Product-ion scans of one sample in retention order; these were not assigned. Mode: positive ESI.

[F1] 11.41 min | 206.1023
m/z  Intensity
129.0542  1.00
111.0441  0.39
69.0335  0.34
171.0646  0.20
55.0547  0.18
189.0753  0.17
83.0492  0.13
135.0439  0.06
79.0538  0.04

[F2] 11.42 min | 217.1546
m/z  Intensity
84.0810  1.00
217.1533  0.36
130.0868  0.36
69.0699  0.05
56.0497  0.05

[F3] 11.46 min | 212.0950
m/z  Intensity
212.0959  1.00
58.0653  0.15
72.0806  0.12
123.0108  0.11
90.0915  0.09
168.0684  0.04
88.0753  0.03
59.0494  0.03
53.0023  0.02

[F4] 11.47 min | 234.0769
m/z  Intensity
187.8828  1.00
210.8994  0.50
62.9294  0.39
144.9928  0.17
234.0778  0.16
169.8720  0.04

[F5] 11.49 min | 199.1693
m/z  Intensity
69.0700  1.00
111.1163  0.68
55.0547  0.14
53.0027  0.10

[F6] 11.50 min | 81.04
m/z  Intensity
54.0343  1.00
53.9978  0.36

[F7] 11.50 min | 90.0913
m/z  Intensity
72.0805  1.00
90.0913  0.51
70.0650  0.11

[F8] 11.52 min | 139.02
m/z  Intensity
56.9652  1.00
111.0554  0.06

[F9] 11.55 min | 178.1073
m/z  Intensity
178.1083  1.00
102.0912  0.25
60.0811  0.17
119.0336  0.12
58.0653  0.12
73.0283  0.08
59.0731  0.07
132.1012  0.03
101.0232  0.02
55.0183  0.02

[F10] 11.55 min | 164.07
m/z  Intensity
100.0242  1.00
118.0347  0.65
123.0406  0.12
141.0513  0.10

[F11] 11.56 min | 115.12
m/z  Intensity
72.0806  1.00
74.0965  0.78
55.0545  0.38
115.1222  0.08
70.0650  0.06

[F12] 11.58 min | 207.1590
m/z  Intensity
89.0595  1.00
57.0701  0.41
133.0859  0.20
101.0955  0.09
55.0547  0.09
97.0285  0.08
124.0867  0.07
165.1131  0.07
83.0851  0.07
66.0340  0.05

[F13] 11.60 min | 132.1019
m/z  Intensity
86.0604  1.00
70.0650  0.84
101.0597  0.82
55.0547  0.73
132.1024  0.66
114.0549  0.58
114.0912  0.43
55.0183  0.31
68.0497  0.29
59.0494  0.13

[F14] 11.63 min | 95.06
m/z  Intensity
95.0601  1.00
53.9978  0.78
54.0343  0.60
68.0498  0.21

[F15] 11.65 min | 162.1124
m/z  Intensity
162.1119  1.00
85.0644  0.54
116.1068  0.47
67.0546  0.28
57.0703  0.14
103.0392  0.07
60.0812  0.07
98.0961  0.07
85.0278  0.06
102.0909  0.05

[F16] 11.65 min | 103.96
m/z  Intensity
58.0656  1.00
57.0337  0.26
86.0595  0.23
62.9819  0.11

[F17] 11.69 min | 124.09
m/z  Intensity
124.0866  1.00
83.0600  0.29
80.0491  0.06
80.8878  0.04

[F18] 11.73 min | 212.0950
m/z  Intensity
212.0958  1.00
58.0653  0.15
123.0108  0.12
72.0806  0.11
90.0914  0.09
168.0676  0.05
88.0756  0.04
59.0496  0.03
53.0023  0.02
70.0649  0.01

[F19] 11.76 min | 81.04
m/z  Intensity
54.0343  1.00
53.9977  0.29

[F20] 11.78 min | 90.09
m/z  Intensity
72.0811  1.00
90.0912  0.53
70.0650  0.12

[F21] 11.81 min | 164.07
m/z  Intensity
100.0242  1.00
118.0348  0.63
123.0405  0.12
141.0512  0.10

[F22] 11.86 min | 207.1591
m/z  Intensity
89.0595  1.00
57.0700  0.27
133.0859  0.21
101.0964  0.19
107.0699  0.10
55.0543  0.10
151.0959  0.10
107.0604  0.06
165.1131  0.06
84.0444  0.06

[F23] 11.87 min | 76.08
m/z  Intensity
58.0652  1.00
59.0732  0.66

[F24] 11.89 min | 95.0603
m/z  Intensity
95.0601  1.00
53.9978  0.73
54.0343  0.48
68.0496  0.20

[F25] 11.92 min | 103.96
m/z  Intensity
58.0655  1.00
57.0337  0.46
62.9819  0.45
86.0596  0.43

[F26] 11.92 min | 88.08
m/z  Intensity
70.0650  1.00
57.0452  0.34
71.0605  0.17

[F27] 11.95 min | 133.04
m/z  Intensity
91.0583  1.00
90.0548  0.53
133.0435  0.23
109.9492  0.11
88.0212  0.11
64.9275  0.10
105.0010  0.09
73.0105  0.08
115.0695  0.05

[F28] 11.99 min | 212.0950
m/z  Intensity
212.0958  1.00
58.0652  0.15
123.0108  0.14
72.0806  0.11
90.0915  0.09
168.0685  0.04
88.0755  0.04
53.0023  0.02
59.0493  0.02
141.0210  0.01

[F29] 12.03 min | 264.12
m/z  Intensity
132.0765  1.00
264.1194  0.42
90.0547  0.33

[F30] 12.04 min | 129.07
m/z  Intensity
83.0601  1.00
56.0499  0.12

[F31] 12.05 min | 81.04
m/z  Intensity
54.0343  1.00
53.9977  0.25

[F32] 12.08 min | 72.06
m/z  Intensity
55.0547  1.00
57.0574  0.73
65.9964  0.15
68.9525  0.15
51.2862  0.14
63.9661  0.14
67.4609  0.14
62.7814  0.13

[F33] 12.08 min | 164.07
m/z  Intensity
100.0242  1.00
118.0348  0.63
123.0406  0.14
141.0513  0.05

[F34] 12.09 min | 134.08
m/z  Intensity
92.0589  1.00
134.0817  0.75
91.0583  0.16

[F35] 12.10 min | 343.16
m/z  Intensity
212.0956  1.00
132.0767  0.32
90.0548  0.11
123.0108  0.06
90.0913  0.04

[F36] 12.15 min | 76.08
m/z  Intensity
58.0656  1.00
59.0731  0.57

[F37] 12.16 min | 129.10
m/z  Intensity
83.0600  1.00
56.0498  0.12

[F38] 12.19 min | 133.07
m/z  Intensity
91.0582  1.00
90.0547  0.54

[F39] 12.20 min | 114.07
m/z  Intensity
86.0711  1.00
86.0597  0.56
104.0823  0.21
72.0445  0.19

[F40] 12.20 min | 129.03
m/z  Intensity
83.0607  1.00
56.0499  0.12

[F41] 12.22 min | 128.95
m/z  Intensity
83.0607  1.00
56.0499  0.11

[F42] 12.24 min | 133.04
m/z  Intensity
91.0582  1.00
90.0548  0.55
115.0694  0.05
88.0581  0.04

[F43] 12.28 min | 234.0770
m/z  Intensity
187.8826  1.00
210.8998  0.63
234.0774  0.60
62.9293  0.49
144.9927  0.48
217.1079  0.23
55.0547  0.07
109.9536  0.05
97.0095  0.05

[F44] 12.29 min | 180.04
m/z  Intensity
56.9651  1.00
116.0023  0.13
97.9911  0.10

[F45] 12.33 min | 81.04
m/z  Intensity
54.0343  1.00
53.9978  0.33

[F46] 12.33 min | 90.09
m/z  Intensity
72.0811  1.00
90.0913  0.47
70.0650  0.13

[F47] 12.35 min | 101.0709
m/z  Intensity
59.0607  1.00
84.0445  0.33
56.0499  0.17
60.0447  0.10

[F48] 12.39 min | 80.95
m/z  Intensity
54.0343  1.00
53.9978  0.34
80.9479  0.11
66.0956  0.05
52.9705  0.04
65.0128  0.04

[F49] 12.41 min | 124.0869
m/z  Intensity
124.0866  1.00
83.0599  0.11
82.9445  0.08
96.0443  0.06
120.0839  0.06

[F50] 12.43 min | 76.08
m/z  Intensity
58.0656  1.00
59.0731  0.68

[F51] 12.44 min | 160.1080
m/z  Intensity
160.1083  1.00
100.0756  0.51
101.0598  0.49
55.0544  0.36
60.0559  0.17
83.0492  0.11
59.0493  0.08
56.0498  0.08
82.0652  0.07
72.0804  0.07

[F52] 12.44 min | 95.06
m/z  Intensity
53.9978  1.00
95.0602  0.90
54.0344  0.55
68.0496  0.07

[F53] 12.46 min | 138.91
m/z  Intensity
56.9651  1.00
80.9479  0.30
111.0553  0.06
72.9578  0.04

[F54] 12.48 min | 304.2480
m/z  Intensity
111.1164  1.00
69.0700  0.79
199.1684  0.12
55.0544  0.11

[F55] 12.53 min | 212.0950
m/z  Intensity
212.0958  1.00
58.0652  0.15
123.0108  0.14
72.0806  0.11
90.0914  0.10
88.0756  0.04
168.0681  0.04
59.0493  0.03
53.0026  0.02
70.0649  0.01

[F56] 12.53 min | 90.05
m/z  Intensity
72.0811  1.00
70.0650  0.11

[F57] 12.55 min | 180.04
m/z  Intensity
56.9652  1.00
105.0333  0.23
116.0023  0.17
97.9911  0.11
80.9479  0.05

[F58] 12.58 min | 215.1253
m/z  Intensity
215.1242  1.00
84.0810  0.37
72.0810  0.16
205.2413  0.07

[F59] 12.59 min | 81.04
m/z  Intensity
54.0344  1.00
53.9977  0.27

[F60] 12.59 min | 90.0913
m/z  Intensity
72.0805  1.00
90.0913  0.56
70.0650  0.12

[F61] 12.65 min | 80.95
m/z  Intensity
54.0342  1.00
53.9977  0.25
80.9479  0.05

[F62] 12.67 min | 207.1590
m/z  Intensity
89.0596  1.00
57.0702  0.35
133.0858  0.26
55.0547  0.11
101.0954  0.11
124.0867  0.06
165.1130  0.06
107.0698  0.05
151.0976  0.05
207.1593  0.05

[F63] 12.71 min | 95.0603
m/z  Intensity
95.0601  1.00
53.9978  0.96
54.0343  0.54
68.0496  0.15

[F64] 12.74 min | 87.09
m/z  Intensity
70.0651  1.00
87.0919  0.15
53.0389  0.11
85.1045  0.07

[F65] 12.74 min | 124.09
m/z  Intensity
124.0866  1.00
83.0607  0.26
96.0443  0.07
59.0167  0.05

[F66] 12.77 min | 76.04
m/z  Intensity
58.0656  1.00
59.0731  0.50

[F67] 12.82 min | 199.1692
m/z  Intensity
69.0700  1.00
111.1164  0.66
55.0544  0.13
53.0023  0.08

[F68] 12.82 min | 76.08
m/z  Intensity
58.0655  1.00
59.0731  0.71

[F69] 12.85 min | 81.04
m/z  Intensity
54.0343  1.00
53.9977  0.22

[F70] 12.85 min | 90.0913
m/z  Intensity
72.0810  1.00
90.0912  0.52
70.0649  0.11

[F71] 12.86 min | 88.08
m/z  Intensity
70.0650  1.00

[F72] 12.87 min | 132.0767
m/z  Intensity
90.0548  1.00
132.0763  0.68
87.0549  0.37
114.0922  0.09
110.8790  0.07

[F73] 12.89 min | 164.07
m/z  Intensity
100.0242  1.00
118.0349  0.62
123.0405  0.13

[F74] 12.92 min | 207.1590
m/z  Intensity
89.0596  1.00
57.0701  0.39
133.0859  0.18
151.0959  0.07
55.0543  0.07
124.0867  0.07
101.0964  0.06
94.9591  0.05
73.0650  0.04

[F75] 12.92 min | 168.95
m/z  Intensity
128.9541  1.00
123.0559  0.18
62.9819  0.12

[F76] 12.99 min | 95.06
m/z  Intensity
95.0601  1.00
53.9977  0.78
54.0343  0.41
68.0497  0.19
67.0289  0.03

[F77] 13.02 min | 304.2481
m/z  Intensity
111.1165  1.00
69.0701  0.74
55.0544  0.13
199.1685  0.10
53.0025  0.06

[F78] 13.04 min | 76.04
m/z  Intensity
58.0656  1.00
59.0731  0.60

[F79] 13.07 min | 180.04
m/z  Intensity
56.9652  1.00
116.0022  0.16
105.0335  0.10
97.9911  0.10

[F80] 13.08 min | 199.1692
m/z  Intensity
69.0700  1.00
111.1164  0.69
55.0544  0.19
53.0024  0.09
125.1077  0.06

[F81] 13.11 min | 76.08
m/z  Intensity
58.0656  1.00
59.0731  0.50

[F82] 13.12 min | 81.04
m/z  Intensity
54.0343  1.00
53.9977  0.26

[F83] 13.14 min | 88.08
m/z  Intensity
70.0649  1.00

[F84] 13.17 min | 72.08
m/z  Intensity
72.0810  1.00
55.0547  0.24
57.0577  0.12
55.6976  0.02
66.4148  0.02
67.3051  0.02
52.3420  0.02
62.3916  0.02

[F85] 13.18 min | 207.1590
m/z  Intensity
89.0595  1.00
57.0700  0.27
55.0547  0.20
101.0964  0.10
151.0959  0.08
133.0859  0.08
165.1151  0.06
124.0867  0.05
111.8555  0.05
73.0650  0.05

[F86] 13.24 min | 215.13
m/z  Intensity
84.0809  1.00
72.0810  0.22
114.9419  0.09

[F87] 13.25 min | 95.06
m/z  Intensity
95.0600  1.00
53.9977  0.97
54.0342  0.64
68.0496  0.10

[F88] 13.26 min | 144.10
m/z  Intensity
144.1025  1.00
98.0960  0.31
72.0804  0.12
60.9981  0.07
57.9356  0.06

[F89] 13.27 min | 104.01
m/z  Intensity
62.9820  1.00
58.0657  0.51
92.8167  0.06
87.3879  0.06
94.6474  0.06
86.7353  0.05

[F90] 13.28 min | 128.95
m/z  Intensity
128.9527  1.00
62.9818  0.55
61.9740  0.10
83.0600  0.06
126.0648  0.06
68.0736  0.05
68.9482  0.05
58.9265  0.05

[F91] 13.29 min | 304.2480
m/z  Intensity
111.1165  1.00
69.0700  0.81
55.0544  0.13
199.1684  0.12
53.0024  0.08

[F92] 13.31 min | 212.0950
m/z  Intensity
212.0959  1.00
58.0653  0.15
123.0109  0.13
72.0807  0.10
90.0916  0.09
88.0753  0.04
168.0681  0.04
59.0494  0.02
53.0023  0.01
141.0211  0.01

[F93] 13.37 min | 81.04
m/z  Intensity
54.0343  1.00
53.9977  0.30
58.0542  0.05

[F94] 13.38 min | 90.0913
m/z  Intensity
72.0811  1.00
90.0912  0.54
70.0649  0.12

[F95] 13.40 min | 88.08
m/z  Intensity
70.0650  1.00
60.0809  0.04

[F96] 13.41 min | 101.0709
m/z  Intensity
59.0606  1.00
60.0443  0.11
101.0713  0.04

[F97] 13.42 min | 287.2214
m/z  Intensity
111.1165  1.00
69.0701  0.83
55.0543  0.14
53.0027  0.04

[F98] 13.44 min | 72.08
m/z  Intensity
72.0810  1.00
55.0547  0.17
57.0578  0.11
56.0498  0.02

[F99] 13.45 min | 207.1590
m/z  Intensity
89.0596  1.00
57.0700  0.31
133.0858  0.25
55.0543  0.10
151.0959  0.10
107.0709  0.07
83.0600  0.07
124.0867  0.05
73.0650  0.05
199.8582  0.05

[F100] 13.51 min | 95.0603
m/z  Intensity
95.0601  1.00
53.9978  0.77
54.0343  0.38
68.0496  0.23

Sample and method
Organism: Homo sapiens
Mass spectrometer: Q Exactive
Clinical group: resistant hypertension patients
Extract: chloroform/methanol/water (1:3:1)
Smoking: NonSmoker
Material: urine
Method: pHILIC, Q Exactive, positive mode MS/MS
Data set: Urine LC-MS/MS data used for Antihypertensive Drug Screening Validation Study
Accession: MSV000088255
